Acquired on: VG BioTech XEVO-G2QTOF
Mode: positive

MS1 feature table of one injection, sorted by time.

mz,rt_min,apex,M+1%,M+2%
355.150,2.46,4.6e2,-,-
158.081,2.46,4.1e2,-,-
323.057,2.46,3.6e2,-,-
157.046,2.46,6.0e2,-,-
346.194,2.46,3.9e2,-,-
747.150,2.47,7.2e2,-,-
1418.386,2.47,4.5e2,-,-
164.037,2.47,3.6e2,-,-
726.216,2.47,5.3e2,-,-
193.070,2.47,7.9e2,-,-
519.142,2.47,6.6e2,-,-
151.037,2.47,5.2e2,-,-
690.178,2.47,4.8e2,-,-
323.052,2.48,4.5e2,-,-
164.042,2.48,6.8e2,-,-
1415.361,2.48,5.9e2,-,-
338.094,2.48,4.6e2,-,-
139.039,2.48,4.6e2,-,-
353.084,2.48,7.9e2,-,-
157.049,2.48,7.6e2,-,-
181.049,2.48,6.0e2,-,-
129.053,2.48,4.9e2,-,-
708.185,2.49,6.4e2,-,-
354.092,2.49,6.1e2,-,-
726.236,2.49,6.0e2,-,-
497.106,2.49,5.5e2,-,-
141.958,2.49,4.3e2,-,-
736.660,2.49,3.9e2,-,-
1417.379,2.49,8.1e2,-,-
323.055,2.49,4.2e2,-,-
1415.395,2.49,4.4e2,-,-
398.144,2.49,3.9e2,-,-
281.105,2.50,4.1e2,-,-
327.106,2.50,1.0e3,-,-
179.033,2.50,7.7e2,22,-
706.170,2.50,7.7e2,-,-
158.004,2.50,4.7e2,-,-
519.149,2.50,4.1e2,-,-
711.196,2.50,4.8e2,-,-
157.050,2.50,6.3e2,-,-
